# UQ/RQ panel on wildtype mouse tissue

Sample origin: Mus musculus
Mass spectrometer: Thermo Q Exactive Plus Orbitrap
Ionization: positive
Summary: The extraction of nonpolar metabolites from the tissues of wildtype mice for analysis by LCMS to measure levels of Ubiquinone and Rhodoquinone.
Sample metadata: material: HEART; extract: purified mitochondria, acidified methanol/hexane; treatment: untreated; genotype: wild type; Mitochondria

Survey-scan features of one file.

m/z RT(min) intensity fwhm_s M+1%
902.749 1.06 1.4e4 3 -
788.546 1.07 5.0e4 1 -
665.458 1.07 1.5e4 1 -
839.561 1.08 1.6e4 38 -
665.463 1.08 1.7e4 7 -
816.549 1.08 1.7e4 1 -
880.609 1.09 2.5e4 3 -
816.566 1.11 1.5e4 11 -
902.741 1.12 1.4e4 2 -
856.579 1.12 1.5e4 5 -
614.476 1.12 1.7e4 2 34
789.550 1.13 2.1e4 2 -
880.610 1.14 2.1e4 1 -
752.526 1.15 1.8e4 2 -
684.203 1.16 5.8e4 211 -
788.546 1.16 4.4e4 5 -
752.540 1.17 1.6e4 5 39
749.528 1.17 1.5e4 1 -
767.552 1.18 2.2e4 21 -
907.611 1.18 1.4e4 1 -
789.622 1.19 3.6e4 24 -
881.611 1.19 1.6e4 1 -
704.541 1.19 2.2e4 4 -
744.564 1.19 1.5e4 3 -
804.564 1.20 1.9e4 2 -
816.567 1.21 1.5e4 4 -
892.661 1.21 4.0e4 3 57
856.579 1.22 1.4e4 3 -
780.556 1.22 2.0e4 6 -
814.531 1.22 5.2e4 96 -
652.538 1.23 2.3e4 41 -
813.686 1.24 2.8e4 21 -
692.529 1.24 1.7e4 1 -
813.546 1.24 3.5e4 2 -
789.552 1.24 2.1e4 4 -
687.201 1.24 1.6e4 45 -
902.751 1.24 1.6e4 12 -
907.614 1.25 1.7e4 9 -
848.632 1.26 6.2e4 3 45
880.599 1.26 2.2e4 3 -
651.535 1.26 4.4e4 71 -
795.568 1.26 2.8e4 85 -
604.537 1.27 3.1e4 200 -
616.485 1.27 2.4e4 6 -
815.547 1.27 2.6e4 67 -
689.501 1.28 1.5e4 1 60
689.495 1.28 1.6e4 2 -
788.546 1.29 4.7e4 3 -
863.561 1.30 1.6e4 6 -
709.506 1.32 1.4e4 28 -
830.554 1.32 2.2e4 24 -
667.480 1.32 1.5e4 3 87
856.578 1.32 1.5e4 5 -
763.613 1.33 2.5e4 68 -
804.565 1.34 2.0e4 4 -
645.462 1.35 2.0e4 2 38
816.566 1.35 1.5e4 11 -
720.554 1.36 1.5e4 38 -
718.540 1.37 4.2e4 58 40
623.452 1.38 1.9e4 3 70
863.555 1.38 1.8e4 2 -
722.503 1.38 1.9e4 7 -
724.527 1.39 1.7e4 50 -
789.552 1.39 2.3e4 3 -
844.673 1.39 1.9e4 29 62
854.574 1.39 1.6e4 48 42
736.574 1.41 1.6e4 50 -
601.942 1.42 1.7e4 2 -
789.647 1.42 3.3e4 1 -
601.439 1.42 2.1e4 3 -
911.555 1.43 1.9e4 88 -
832.244 1.43 3.1e4 216 -
761.212 1.44 1.4e4 2 -
804.558 1.44 1.8e4 35 -
862.664 1.44 1.5e4 1 -
881.605 1.45 1.5e4 2 -
862.658 1.46 2.6e4 3 -
928.767 1.47 2.0e4 29 -
789.622 1.48 3.7e4 15 -
813.683 1.48 2.9e4 7 -
907.611 1.48 1.5e4 5 -
789.550 1.49 2.0e4 2 -
882.603 1.49 1.5e4 5 -
863.550 1.51 1.6e4 2 -
819.595 1.51 3.3e4 43 -
736.575 1.52 1.6e4 7 -
816.568 1.52 1.5e4 5 -
687.200 1.53 1.7e4 81 -
907.615 1.53 1.6e4 11 -
749.534 1.53 1.5e4 29 -
856.576 1.54 1.6e4 9 -
752.533 1.55 1.6e4 5 -
788.546 1.56 4.7e4 3 -
731.599 1.56 1.6e4 17 -
774.596 1.56 5.1e4 4 48
813.541 1.57 3.6e4 100 -
839.554 1.57 1.6e4 1 -
776.568 1.57 1.6e4 6 59
902.750 1.58 1.6e4 15 -
927.762 1.59 1.6e4 59 -
835.240 1.59 1.5e4 69 -
789.553 1.60 2.0e4 3 -
733.557 1.60 1.5e4 40 -
618.183 1.62 1.5e4 8 22
820.595 1.63 2.9e4 9 -
767.553 1.63 1.6e4 21 -
658.208 1.64 1.7e4 8 -
882.618 1.64 1.5e4 1 -
789.553 1.64 2.0e4 2 -
813.688 1.64 2.7e4 19 -
657.204 1.65 3.3e4 8 -
816.568 1.65 1.5e4 16 -
614.181 1.66 1.5e4 7 -
856.569 1.67 1.5e4 3 -
907.607 1.68 1.7e4 2 -
770.563 1.69 3.0e4 77 -
760.221 1.69 3.2e4 215 -
789.550 1.69 2.0e4 3 -
834.256 1.70 2.3e4 88 -
748.524 1.71 1.7e4 4 -
686.201 1.71 3.5e4 205 -
747.547 1.71 1.9e4 2 -
907.620 1.72 1.6e4 4 49
928.762 1.74 1.7e4 3 -
788.547 1.74 4.3e4 5 -
789.622 1.74 3.4e4 4 -
813.680 1.74 2.6e4 2 -
876.667 1.74 1.8e4 3 -
725.523 1.75 2.3e4 5 52
863.563 1.75 1.8e4 66 -
726.024 1.76 1.4e4 3 -
856.577 1.76 1.5e4 6 -
789.646 1.76 3.5e4 1 -
665.463 1.76 1.8e4 100 -
722.504 1.77 1.9e4 23 -
749.532 1.79 1.5e4 10 -
704.010 1.79 1.5e4 3 -
789.553 1.80 2.1e4 1 -
703.498 1.80 1.7e4 3 -
907.615 1.80 1.4e4 3 -
789.622 1.81 3.3e4 2 -
874.735 1.81 1.5e4 2 -
813.679 1.81 2.3e4 1 -
831.569 1.82 1.5e4 13 -
844.675 1.83 1.9e4 6 -
681.492 1.85 2.9e4 5 47
763.612 1.85 2.1e4 12 -
813.688 1.86 2.9e4 6 -
752.536 1.87 1.5e4 6 -
767.553 1.87 1.5e4 11 -
907.616 1.87 1.7e4 8 -
880.602 1.88 2.6e4 173 -
722.503 1.88 1.8e4 3 -
731.608 1.88 1.6e4 1 -
902.750 1.89 1.6e4 24 -
816.570 1.89 1.5e4 4 -
659.485 1.90 2.1e4 4 -
722.497 1.90 1.5e4 1 -
856.579 1.90 1.6e4 11 -
745.567 1.91 1.6e4 5 -
831.568 1.93 1.7e4 4 -
788.546 1.93 4.7e4 2 -
844.674 1.93 2.0e4 6 -
736.576 1.93 1.6e4 30 -
637.470 1.93 2.1e4 3 39
745.577 1.94 2.2e4 4 -
637.972 1.94 1.5e4 4 53
789.548 1.97 1.8e4 1 -
789.645 1.99 3.4e4 1 -
749.532 1.99 1.5e4 17 -
767.552 1.99 1.7e4 9 -
907.609 1.99 1.5e4 4 -
615.457 2.00 2.3e4 4 59
804.559 2.02 1.7e4 5 -
700.559 2.02 4.2e4 4 -
788.546 2.02 4.2e4 2 -
844.700 2.03 2.0e4 3 -
701.562 2.04 1.8e4 4 -
813.683 2.05 2.9e4 13 -
928.767 2.06 1.9e4 23 -
844.664 2.09 1.6e4 1 -
685.205 2.10 3.9e4 213 -
804.559 2.10 1.7e4 7 -
788.545 2.11 4.4e4 2 -
656.532 2.11 4.6e4 4 35
767.557 2.13 1.5e4 4 -
844.673 2.14 2.0e4 2 -
752.537 2.14 1.4e4 2 -
907.613 2.14 1.7e4 11 -
928.759 2.15 1.5e4 2 -
928.771 2.16 1.9e4 4 -
788.547 2.20 4.2e4 2 -
613.510 2.20 2.1e4 3 -
882.606 2.20 1.5e4 6 -
612.507 2.22 5.0e4 4 -
767.550 2.23 1.6e4 12 -
813.686 2.25 2.8e4 13 -
788.547 2.26 4.2e4 3 -
789.552 2.29 1.8e4 2 -
736.577 2.29 1.6e4 10 -
634.458 2.29 1.5e4 2 -
662.219 2.30 3.1e4 15 -
831.566 2.32 2.3e4 23 -
804.559 2.32 1.6e4 21 -
663.223 2.32 1.5e4 12 -
839.559 2.32 1.5e4 24 -
882.604 2.34 1.5e4 7 47
692.524 2.35 1.9e4 9 -
828.543 2.35 1.9e4 15 -
789.549 2.36 1.8e4 2 -
761.219 2.37 1.8e4 198 -
834.254 2.41 2.3e4 91 -
789.548 2.41 2.6e4 2 -
813.685 2.42 2.7e4 9 -
731.602 2.42 1.6e4 31 -
789.622 2.43 3.7e4 26 -
736.581 2.44 1.5e4 3 -
828.535 2.48 1.7e4 3 -
795.571 2.49 1.9e4 10 -
788.546 2.50 4.5e4 2 -
644.497 2.51 1.5e4 56 -
789.549 2.52 1.9e4 1 -
882.615 2.53 1.4e4 1 -
907.613 2.53 1.5e4 5 -
874.735 2.54 1.4e4 1 -
692.524 2.55 1.8e4 13 -
833.244 2.57 2.6e4 203 -
882.606 2.58 1.6e4 4 -
795.574 2.59 1.9e4 76 -
813.539 2.60 3.5e4 22 -
722.504 2.61 1.9e4 57 -
882.618 2.61 1.4e4 1 -
804.559 2.61 1.8e4 5 -
789.621 2.62 3.9e4 11 -
854.573 2.62 1.5e4 15 -
628.197 2.62 1.4e4 5 -
814.549 2.62 2.9e4 1 -
863.562 2.63 1.7e4 1 -
781.554 2.63 2.9e4 6 -
756.554 2.63 2.1e4 6 -
856.580 2.64 2.9e4 4 -
829.552 2.64 2.2e4 4 -
789.621 2.64 4.5e4 31 -
671.220 2.64 2.4e4 14 -
860.658 2.64 2.0e4 6 -
619.501 2.64 5.2e4 3 -
736.577 2.64 1.8e4 29 -
828.547 2.65 4.1e4 5 -
831.567 2.65 4.0e4 30 -
804.555 2.65 2.6e4 5 56
844.671 2.65 2.1e4 35 -
902.748 2.65 1.7e4 39 -
874.738 2.65 1.6e4 2 -
816.713 2.65 4.1e4 125 -
857.583 2.65 1.7e4 3 -
620.508 2.65 1.4e4 3 -
821.591 2.65 1.6e4 48 -
814.527 2.66 3.1e4 4 -
796.569 2.67 1.5e4 17 -
731.601 2.70 1.4e4 59 -
788.545 2.71 4.1e4 1 -
813.688 2.71 2.8e4 16 -
789.548 2.71 2.1e4 2 -
839.560 2.73 1.4e4 10 -
816.703 2.74 3.6e4 2 -
788.546 2.74 4.2e4 3 -
863.562 2.79 1.7e4 11 -
789.548 2.80 2.4e4 4 -
692.524 2.83 1.8e4 26 -
844.672 2.83 2.0e4 6 -
907.611 2.84 1.5e4 4 -
902.748 2.86 1.5e4 10 -
773.619 2.87 1.5e4 5 -
772.616 2.88 2.9e4 6 -
907.619 2.88 1.5e4 3 -
781.550 2.88 1.4e4 1 -
813.687 2.89 2.8e4 9 -
907.612 2.90 1.4e4 2 -
863.561 2.92 1.5e4 46 -
788.546 2.93 4.4e4 5 -
882.604 2.94 1.4e4 18 -
844.673 2.95 1.7e4 3 -
907.606 2.96 1.5e4 1 -
813.685 2.96 2.7e4 4 -
844.662 2.96 1.5e4 1 -
844.674 2.97 2.0e4 2 -
831.566 2.98 2.4e4 28 -
902.747 3.00 1.7e4 42 -
736.576 3.00 1.5e4 30 -
728.590 3.00 3.2e4 5 -
813.680 3.04 2.5e4 7 -
844.674 3.14 2.0e4 17 53
788.546 3.15 3.8e4 4 -
684.564 3.16 3.5e4 7 41
781.559 3.17 1.4e4 51 -
911.551 3.17 1.4e4 32 -
789.547 3.26 1.9e4 14 -
813.689 3.32 2.9e4 38 -
640.537 3.33 3.3e4 7 50
844.699 3.33 2.1e4 6 -
814.531 3.43 2.4e4 10 -
687.200 3.46 1.7e4 87 -
789.549 3.51 1.9e4 3 -
788.546 3.55 3.9e4 4 -
844.672 3.56 1.7e4 21 -
814.555 3.62 2.0e4 12 -
788.547 3.69 3.7e4 5 -
907.612 3.70 1.8e4 28 -
789.553 3.72 1.9e4 3 -
844.701 3.72 1.8e4 6 -
814.532 3.74 2.6e4 5 -
863.564 3.91 1.7e4 39 -
950.756 3.92 1.8e4 4 -
874.739 3.93 5.8e4 12 68
922.725 3.93 5.4e4 3 60
812.640 3.93 5.1e4 3 -
675.571 3.93 4.1e4 3 -
954.791 3.93 3.8e4 11 59
858.603 3.93 3.7e4 5 -
720.561 3.93 3.5e4 16 48
814.668 3.93 3.4e4 12 -
854.571 3.93 3.2e4 8 49
884.757 3.93 2.9e4 8 59
978.792 3.93 2.8e4 10 -
852.542 3.93 2.5e4 4 36
731.604 3.93 1.9e4 13 -
898.739 3.93 1.9e4 4 -
912.774 3.93 1.8e4 9 48
870.708 3.94 5.7e4 10 60
813.679 3.94 5.6e4 14 -
886.767 3.94 4.8e4 12 63
952.775 3.94 4.5e4 11 57
892.680 3.94 3.3e4 14 -
866.679 3.94 3.3e4 4 61
817.681 3.94 3.1e4 7 -
914.764 3.94 3.1e4 6 52
941.797 3.94 2.4e4 9 35
706.537 3.94 2.2e4 6 -
948.738 3.94 2.1e4 5 -
860.626 3.94 1.9e4 11 -
655.566 3.94 1.4e4 15 -
858.732 3.94 1.4e4 12 -
654.545 3.94 1.4e4 5 -
834.246 3.95 1.8e4 11 -
882.602 3.97 1.8e4 6 -
797.572 3.97 1.6e4 9 -
764.516 3.98 2.7e4 4 -
838.537 3.99 5.0e4 3 46
769.561 4.00 5.1e4 17 -
746.576 4.00 5.0e4 19 -
762.489 4.00 2.8e4 10 77
893.684 4.00 1.8e4 7 -
833.243 4.00 1.8e4 9 -
721.553 4.00 1.7e4 6 -
770.570 4.01 4.2e4 13 -
718.548 4.01 3.1e4 9 -
714.524 4.01 1.6e4 7 -
749.533 4.02 4.4e4 15 -
692.526 4.02 3.9e4 20 -
909.539 4.02 2.8e4 7 -
866.681 4.02 1.9e4 6 -
754.542 4.02 1.8e4 8 -
742.545 4.03 3.6e4 12 58
940.780 4.03 2.0e4 10 -
781.569 4.04 3.8e4 4 -
778.577 4.04 3.4e4 17 63
828.526 4.04 2.0e4 5 -
771.577 4.04 1.8e4 9 -
775.560 4.04 1.7e4 4 -
772.607 4.05 2.4e4 9 -
952.580 4.05 2.0e4 7 -
719.542 4.05 1.6e4 7 -
748.528 4.06 6.1e4 12 -
777.572 4.06 2.6e4 10 -
938.454 4.06 2.5e4 8 -
773.590 4.06 1.6e4 4 -
739.516 4.06 1.4e4 6 -
723.517 4.07 4.9e4 16 -
752.524 4.08 5.9e4 15 -
820.614 4.08 3.8e4 15 -
842.540 4.08 2.4e4 13 -
675.506 4.08 2.4e4 10 -
855.584 4.08 2.0e4 9 -
864.504 4.08 1.8e4 6 -
669.418 4.08 1.6e4 4 -
898.605 4.08 1.5e4 7 -
611.176 4.09 3.6e4 2 45
833.441 4.09 3.3e4 11 -
753.509 4.09 2.5e4 7 -
638.657 4.09 2.5e4 11 -
607.475 4.09 1.9e4 6 -
815.544 4.09 1.9e4 6 -
601.466 4.10 3.7e4 9 -
810.112 4.10 3.0e4 5 -
650.498 4.10 2.0e4 6 -
864.519 4.10 1.7e4 7 68
676.410 4.11 6.0e4 6 -
878.504 4.11 4.9e4 10 -
693.524 4.11 4.8e4 10 -
660.490 4.11 4.3e4 16 -
